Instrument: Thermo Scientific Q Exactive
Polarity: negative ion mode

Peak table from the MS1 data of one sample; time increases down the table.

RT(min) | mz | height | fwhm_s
2.62 | 73.029 | 1.0e6 | 20
2.62 | 417.604 | 6.6e5 | 2
2.63 | 153.056 | 1.3e6 | 10
2.63 | 281.103 | 1.7e6 | 11
2.63 | 125.061 | 1.7e6 | 9
2.63 | 149.061 | 1.0e6 | 8
2.63 | 346.196 | 8.1e5 | 6
2.63 | 85.029 | 8.0e5 | 11
2.63 | 137.097 | 7.1e5 | 5
2.63 | 543.281 | 7.0e5 | 4
2.63 | 469.280 | 6.8e5 | 1
2.63 | 458.249 | 5.3e5 | 1
2.63 | 395.208 | 5.0e5 | 1
2.63 | 497.239 | 4.8e5 | 3
2.64 | 445.199 | 1.6e6 | 4
2.64 | 488.246 | 1.5e6 | 4
2.64 | 489.270 | 1.2e6 | 7
2.64 | 435.224 | 1.0e6 | 7
2.64 | 361.224 | 9.9e5 | 8
2.64 | 373.046 | 8.8e5 | 5
2.64 | 347.135 | 8.7e5 | 9
2.64 | 388.207 | 7.3e5 | 8
2.64 | 235.098 | 6.9e5 | 5
2.64 | 513.307 | 5.6e5 | 1
2.64 | 87.045 | 4.9e5 | 3
2.64 | 388.171 | 8.7e5 | 7
2.64 | 209.082 | 7.6e5 | 9
2.64 | 97.030 | 7.2e5 | 5
2.64 | 284.159 | 6.1e5 | 7
2.65 | 491.251 | 1.3e6 | 6
2.65 | 419.193 | 1.1e6 | 11
2.65 | 432.233 | 8.7e5 | 7
2.65 | 111.082 | 6.2e5 | 5
2.65 | 285.271 | 4.9e5 | 4
2.66 | 447.224 | 1.6e6 | 8
2.66 | 151.076 | 1.5e6 | 7
2.66 | 123.045 | 1.4e6 | 11
2.66 | 473.275 | 1.4e6 | 12
2.66 | 135.045 | 1.1e6 | 6
2.66 | 461.276 | 9.7e5 | 8
2.66 | 197.118 | 9.6e5 | 10
2.66 | 295.155 | 9.6e5 | 14
2.66 | 173.082 | 8.3e5 | 7
2.66 | 461.751 | 7.9e5 | 4
2.66 | 101.061 | 6.6e5 | 5
2.66 | 405.287 | 6.5e5 | 2
2.66 | 478.226 | 6.4e5 | 3
2.66 | 375.239 | 5.6e5 | 3
2.66 | 559.277 | 5.4e5 | 3
2.66 | 483.259 | 5.0e5 | 2
2.66 | 129.092 | 1.7e6 | 6
2.66 | 363.167 | 1.7e6 | 10
2.66 | 347.208 | 1.7e6 | 6
2.66 | 111.045 | 1.6e6 | 9
2.66 | 491.359 | 1.3e6 | 4
2.66 | 331.213 | 1.2e6 | 7
2.66 | 477.271 | 1.1e6 | 7
2.66 | 183.103 | 1.1e6 | 8
2.66 | 131.071 | 8.5e5 | 7
2.66 | 181.087 | 8.0e5 | 7
2.66 | 109.066 | 7.9e5 | 8
2.66 | 113.025 | 7.5e5 | 6
2.66 | 194.906 | 6.9e5 | 2
2.66 | 290.133 | 6.5e5 | 4
2.67 | 317.197 | 9.0e5 | 8
2.67 | 209.118 | 8.9e5 | 6
2.67 | 401.146 | 8.4e5 | 7
2.67 | 145.051 | 6.9e5 | 34
2.67 | 223.098 | 6.4e5 | 5
2.67 | 378.141 | 5.8e5 | 2
2.67 | 199.170 | 5.6e5 | 4
2.67 | 195.066 | 1.3e6 | 5
2.67 | 203.056 | 6.8e5 | 11
2.68 | 233.103 | 1.6e6 | 9
2.68 | 479.375 | 1.5e6 | 4
2.68 | 261.135 | 1.1e6 | 6
2.68 | 345.119 | 9.5e5 | 13
2.68 | 141.092 | 9.2e5 | 6
2.68 | 369.265 | 8.2e5 | 8
2.68 | 271.626 | 6.7e5 | 2
2.68 | 155.035 | 5.3e5 | 2
2.68 | 199.061 | 1.6e6 | 7
2.68 | 349.151 | 1.5e6 | 3
2.68 | 137.061 | 1.5e6 | 8
2.68 | 203.093 | 1.3e6 | 6
2.68 | 389.220 | 1.3e6 | 2
2.68 | 391.162 | 1.1e6 | 5
2.68 | 333.193 | 9.6e5 | 5
2.68 | 461.251 | 9.6e5 | 3
2.68 | 141.056 | 9.4e5 | 10
2.68 | 139.040 | 9.3e5 | 8
2.68 | 403.161 | 9.3e5 | 10
2.68 | 405.250 | 5.5e5 | 2
2.68 | 391.199 | 5.4e5 | 3
2.68 | 475.292 | 4.9e5 | 1
2.69 | 445.209 | 1.7e6 | 12
2.69 | 377.183 | 1.5e6 | 5
2.69 | 187.061 | 1.4e6 | 10
2.69 | 167.071 | 1.4e6 | 12
2.69 | 245.140 | 1.2e6 | 7
2.69 | 503.251 | 1.1e6 | 13
2.69 | 389.147 | 1.1e6 | 5
2.69 | 289.093 | 8.7e5 | 15
2.69 | 123.082 | 8.1e5 | 6
2.69 | 433.245 | 7.3e5 | 5
2.69 | 287.223 | 6.2e5 | 4
2.69 | 344.144 | 5.8e5 | 4
2.69 | 545.261 | 5.3e5 | 2
2.69 | 171.066 | 1.5e6 | 6
2.69 | 115.040 | 1.5e6 | 12
2.69 | 195.103 | 1.3e6 | 9
2.69 | 373.224 | 1.2e6 | 14
2.69 | 885.551 | 1.2e6 | 3
2.69 | 125.097 | 9.1e5 | 9
2.69 | 411.204 | 8.6e5 | 5
2.69 | 857.520 | 8.4e5 | 3
2.69 | 95.050 | 7.0e5 | 6
2.69 | 305.125 | 6.5e5 | 4
2.69 | 121.066 | 6.3e5 | 6
2.69 | 355.249 | 5.4e5 | 4
2.70 | 217.072 | 1.5e6 | 5
2.70 | 299.027 | 8.6e5 | 2
2.70 | 275.150 | 7.0e5 | 8
2.70 | 228.096 | 6.2e5 | 3
2.70 | 136.892 | 1.6e6 | 2
2.70 | 115.077 | 1.4e6 | 5
2.70 | 247.119 | 1.1e6 | 4
2.70 | 240.096 | 9.9e5 | 6
2.70 | 155.108 | 8.8e5 | 6
2.70 | 410.201 | 8.5e5 | 4
2.70 | 151.040 | 7.0e5 | 8
2.70 | 291.145 | 5.9e5 | 2
2.71 | 321.156 | 1.7e6 | 3
2.71 | 261.098 | 1.3e6 | 8
2.71 | 127.077 | 1.0e6 | 11
2.71 | 289.085 | 1.4e6 | 2
2.71 | 451.211 | 1.4e6 | 3
2.71 | 333.112 | 9.6e5 | 3
2.71 | 439.284 | 8.7e5 | 3
2.71 | 319.096 | 8.3e5 | 3
2.71 | 303.101 | 7.1e5 | 2
2.71 | 347.091 | 6.0e5 | 3
2.71 | 291.083 | 4.3e5 | 2
2.72 | 251.070 | 1.7e6 | 3
2.72 | 291.101 | 1.5e6 | 3
2.72 | 305.080 | 1.4e6 | 3
2.72 | 305.117 | 1.3e6 | 2
2.72 | 259.155 | 1.2e6 | 9
2.72 | 395.148 | 1.2e6 | 3
2.72 | 347.127 | 1.2e6 | 2
2.72 | 339.122 | 1.0e6 | 3
2.72 | 467.206 | 1.0e6 | 3
2.72 | 263.069 | 9.9e5 | 3
2.72 | 397.164 | 9.4e5 | 3
2.72 | 425.159 | 7.8e5 | 3
2.72 | 375.121 | 7.7e5 | 2
2.72 | 319.177 | 7.3e5 | 6
2.72 | 323.164 | 7.2e5 | 2
2.72 | 283.096 | 6.9e5 | 2
2.72 | 291.065 | 6.6e5 | 4
2.72 | 265.122 | 6.0e5 | 2
2.72 | 509.253 | 6.0e5 | 2
2.72 | 319.132 | 5.6e5 | 3
2.72 | 275.070 | 5.6e5 | 2
2.72 | 249.054 | 5.5e5 | 2
2.72 | 339.103 | 5.2e5 | 3
2.72 | 435.214 | 5.1e5 | 2
2.72 | 221.059 | 4.9e5 | 2
2.72 | 337.179 | 4.7e5 | 2
2.72 | 407.148 | 1.7e6 | 3
2.72 | 277.085 | 1.6e6 | 3
2.72 | 626.347 | 1.6e6 | 3
2.72 | 349.107 | 1.5e6 | 4
2.72 | 377.137 | 1.4e6 | 3
2.72 | 395.184 | 1.4e6 | 3
2.72 | 421.165 | 1.3e6 | 3
2.72 | 391.153 | 1.3e6 | 2
2.72 | 363.158 | 1.1e6 | 2
2.72 | 281.116 | 1.1e6 | 3
2.72 | 465.190 | 1.1e6 | 3
2.72 | 367.117 | 9.9e5 | 3
2.72 | 449.194 | 9.7e5 | 3
2.72 | 297.111 | 9.6e5 | 2
2.72 | 297.092 | 9.5e5 | 3
2.72 | 367.153 | 9.5e5 | 4
2.72 | 355.153 | 9.5e5 | 3
2.72 | 381.169 | 9.0e5 | 2
2.72 | 437.159 | 8.9e5 | 3
2.72 | 465.226 | 8.8e5 | 3
2.72 | 337.216 | 8.6e5 | 3
2.72 | 479.206 | 8.1e5 | 3
2.72 | 377.173 | 8.0e5 | 2
2.72 | 335.163 | 7.9e5 | 3
2.72 | 453.227 | 7.8e5 | 2
2.72 | 325.106 | 7.5e5 | 3
2.72 | 217.108 | 7.3e5 | 11
2.72 | 580.363 | 7.1e5 | 2
2.72 | 339.158 | 7.1e5 | 3
2.72 | 405.133 | 7.0e5 | 3
2.72 | 405.168 | 6.9e5 | 3
2.72 | 419.148 | 6.9e5 | 2
2.72 | 453.190 | 6.8e5 | 2
2.72 | 309.075 | 6.8e5 | 3
2.72 | 463.210 | 6.8e5 | 2
2.72 | 421.199 | 6.3e5 | 2
2.72 | 409.201 | 6.3e5 | 2
2.72 | 469.222 | 6.1e5 | 2
2.72 | 235.075 | 6.0e5 | 3
2.72 | 391.117 | 5.8e5 | 3
2.72 | 409.145 | 5.6e5 | 2
2.72 | 523.233 | 5.6e5 | 2
2.72 | 379.188 | 5.4e5 | 2
2.72 | 463.175 | 5.4e5 | 2
2.72 | 397.200 | 5.4e5 | 2
2.72 | 439.211 | 5.3e5 | 2
2.72 | 263.106 | 5.3e5 | 3
2.72 | 421.128 | 5.3e5 | 2
2.72 | 279.082 | 4.8e5 | 2
2.72 | 381.150 | 4.7e5 | 3
2.72 | 361.106 | 4.5e5 | 3
2.72 | 267.101 | 4.3e5 | 2
2.72 | 481.186 | 4.2e5 | 3
2.72 | 309.148 | 4.2e5 | 3
2.72 | 433.163 | 4.1e5 | 2
2.72 | 509.217 | 4.0e5 | 2
2.72 | 483.201 | 4.0e5 | 3
2.73 | 237.054 | 1.7e6 | 3
2.73 | 379.117 | 1.5e6 | 4
2.73 | 411.180 | 1.3e6 | 3
2.73 | 351.158 | 1.2e6 | 3
2.73 | 341.138 | 1.2e6 | 3
2.73 | 295.132 | 1.1e6 | 2
2.73 | 335.091 | 1.0e6 | 4
2.73 | 381.133 | 9.8e5 | 5
2.73 | 423.143 | 9.2e5 | 3
2.73 | 451.174 | 9.2e5 | 3
2.73 | 435.179 | 9.1e5 | 2
2.73 | 481.222 | 8.7e5 | 3
2.73 | 437.195 | 8.5e5 | 3
2.73 | 325.143 | 8.4e5 | 2
2.73 | 476.279 | 7.6e5 | 4
2.73 | 321.075 | 7.5e5 | 3
2.73 | 281.097 | 7.2e5 | 3
2.73 | 571.291 | 7.2e5 | 2
2.73 | 353.174 | 7.1e5 | 2
2.73 | 435.143 | 6.9e5 | 3
2.73 | 279.137 | 6.0e5 | 3
2.73 | 425.177 | 5.9e5 | 3
2.73 | 439.175 | 5.8e5 | 3
2.73 | 477.190 | 5.8e5 | 2
2.73 | 239.051 | 5.5e5 | 2
2.73 | 525.249 | 5.5e5 | 2
2.73 | 311.108 | 5.4e5 | 2
2.73 | 449.159 | 5.1e5 | 2
2.73 | 493.222 | 5.1e5 | 2
2.73 | 265.049 | 4.8e5 | 2
2.73 | 496.269 | 4.7e5 | 4
2.73 | 620.337 | 4.4e5 | 2
2.73 | 409.128 | 4.3e5 | 3
2.73 | 159.066 | 1.5e6 | 6
2.73 | 524.300 | 1.1e6 | 5
2.73 | 265.085 | 1.0e6 | 3
2.73 | 427.170 | 9.7e5 | 3
2.73 | 281.080 | 8.0e5 | 4
2.73 | 355.134 | 6.4e5 | 3
2.73 | 311.091 | 5.4e5 | 3
2.73 | 321.184 | 4.4e5 | 2
2.74 | 556.318 | 1.7e6 | 5
2.74 | 279.065 | 9.6e5 | 4
2.74 | 325.087 | 5.9e5 | 3
2.74 | 478.295 | 5.4e5 | 4
2.74 | 216.981 | 3.8e5 | 5
2.74 | 273.171 | 1.5e6 | 5
2.74 | 498.263 | 4.4e5 | 6
2.75 | 135.895 | 5.0e5 | 6
2.75 | 132.868 | 3.7e5 | 6
2.76 | 178.051 | 3.3e5 | 6
2.76 | 164.840 | 9.0e5 | 8
2.76 | 341.125 | 2.9e5 | 3
2.76 | 327.110 | 2.2e5 | 6
2.77 | 162.843 | 1.0e6 | 8
2.77 | 462.287 | 4.9e5 | 5
2.77 | 159.030 | 3.3e5 | 22
2.77 | 339.210 | 2.7e5 | 16
2.77 | 227.166 | 1.9e5 | 9
2.77 | 248.980 | 1.6e6 | 26
2.77 | 74.940 | 1.1e6 | 25
2.77 | 319.241 | 8.5e5 | 19
2.77 | 127.944 | 5.6e5 | 22
2.77 | 145.014 | 3.2e5 | 20
2.77 | 297.099 | 2.8e5 | 6
2.77 | 498.991 | 2.5e5 | 13
2.77 | 385.482 | 2.1e5 | 18
2.77 | 247.083 | 2.0e5 | 22
2.78 | 464.302 | 6.6e5 | 9
2.78 | 411.984 | 4.8e5 | 24
2.78 | 276.480 | 3.3e5 | 17
2.78 | 409.987 | 8.8e5 | 23
2.78 | 166.835 | 3.7e5 | 7
2.78 | 123.902 | 3.6e5 | 38
2.79 | 123.949 | 1.6e6 | 22
2.79 | 125.946 | 1.6e6 | 22
2.79 | 99.926 | 3.8e5 | 6
2.79 | 435.490 | 3.6e5 | 20
2.79 | 410.985 | 3.4e5 | 20
2.79 | 127.017 | 3.2e5 | 16
2.79 | 434.491 | 2.4e5 | 19
2.79 | 94.991 | 2.0e5 | 19
2.79 | 355.985 | 1.1e6 | 21
2.79 | 199.970 | 7.2e5 | 24
2.79 | 302.982 | 3.5e5 | 20
2.80 | 437.487 | 3.0e5 | 20
2.81 | 106.923 | 8.7e5 | 22
2.81 | 331.481 | 7.5e5 | 21
2.81 | 817.536 | 5.2e5 | 36
2.81 | 381.488 | 3.6e5 | 22
2.81 | 146.967 | 3.1e5 | 19
2.81 | 357.982 | 6.6e5 | 21
2.81 | 305.977 | 5.9e5 | 26
2.81 | 463.988 | 5.4e5 | 21
2.81 | 291.210 | 3.9e5 | 19
2.81 | 321.239 | 3.2e5 | 16
2.81 | 210.932 | 2.5e5 | 28
2.81 | 487.494 | 2.3e5 | 17
2.82 | 108.920 | 8.6e5 | 22
2.82 | 110.917 | 3.1e5 | 22
2.82 | 282.252 | 2.2e5 | 25
2.82 | 320.245 | 1.9e5 | 17
2.83 | 208.935 | 5.5e5 | 30
2.84 | 622.000 | 2.0e5 | 19
2.84 | 840.004 | 1.9e5 | 19
2.84 | 146.867 | 1.9e5 | 20
2.84 | 816.533 | 1.1e6 | 32
2.84 | 840.533 | 7.0e5 | 31
2.84 | 461.991 | 4.4e5 | 22
2.85 | 91.967 | 5.5e5 | 21
2.85 | 597.495 | 2.4e5 | 20
2.85 | 695.333 | 2.1e5 | 13
2.86 | 280.237 | 2.1e5 | 26
2.86 | 784.005 | 1.9e5 | 4
2.87 | 490.490 | 4.5e5 | 20
2.87 | 695.999 | 2.3e5 | 7
2.87 | 304.237 | 2.1e5 | 26
2.88 | 303.980 | 1.5e6 | 25
2.88 | 407.990 | 6.7e5 | 24
2.88 | 838.007 | 4.3e5 | 16
2.88 | 332.479 | 2.9e5 | 20
2.88 | 513.996 | 2.6e5 | 18
2.88 | 596.496 | 2.5e5 | 19
2.88 | 458.996 | 2.2e5 | 21
2.88 | 465.985 | 2.1e5 | 19
2.88 | 837.009 | 2.1e5 | 18
2.88 | 352.989 | 3.3e5 | 23
2.89 | 438.485 | 2.3e5 | 20
2.89 | 250.977 | 1.1e6 | 24
2.89 | 299.986 | 8.3e5 | 25
2.89 | 327.486 | 6.1e5 | 21
2.89 | 353.988 | 4.6e5 | 20
2.89 | 595.498 | 2.5e5 | 17
2.89 | 499.657 | 2.0e5 | 15
2.90 | 330.482 | 1.1e6 | 22
2.90 | 246.983 | 1.0e6 | 24
2.90 | 252.974 | 3.7e5 | 23
2.91 | 356.984 | 1.4e6 | 23
2.91 | 328.485 | 1.2e6 | 21
2.91 | 464.987 | 8.6e5 | 24
2.91 | 844.567 | 2.9e5 | 29
2.91 | 625.994 | 2.0e5 | 15
2.91 | 785.003 | 2.0e5 | 19
2.91 | 329.483 | 1.4e6 | 22
2.91 | 462.990 | 1.3e6 | 24
2.91 | 354.987 | 1.2e6 | 23
2.91 | 515.993 | 4.7e5 | 20
2.91 | 792.533 | 4.3e5 | 36
2.91 | 466.984 | 3.6e5 | 21
2.91 | 491.488 | 3.4e5 | 20
2.91 | 694.667 | 2.0e5 | 14
2.92 | 460.993 | 7.9e5 | 24
2.92 | 358.981 | 5.6e5 | 22
2.92 | 383.485 | 4.9e5 | 22
2.92 | 489.491 | 4.3e5 | 17
2.92 | 408.988 | 4.2e5 | 20
2.92 | 517.990 | 4.0e5 | 20
2.92 | 384.484 | 3.6e5 | 20
2.92 | 543.493 | 2.0e5 | 20
2.92 | 436.488 | 3.5e5 | 20
2.92 | 570.993 | 1.9e5 | 17
2.93 | 624.995 | 2.3e5 | 14
2.94 | 198.935 | 2.0e5 | 47
2.94 | 382.487 | 5.0e5 | 20
2.94 | 623.997 | 2.9e5 | 20
2.95 | 783.006 | 1.9e5 | 17
2.95 | 189.041 | 7.8e5 | 27
2.97 | 103.040 | 4.2e5 | 27
2.97 | 488.493 | 3.2e5 | 20
2.97 | 622.998 | 2.4e5 | 18
2.97 | 277.130 | 2.3e5 | 36
2.97 | 695.999 | 2.2e5 | 4
2.97 | 75.009 | 1.1e6 | 49
2.97 | 158.082 | 3.7e5 | 26
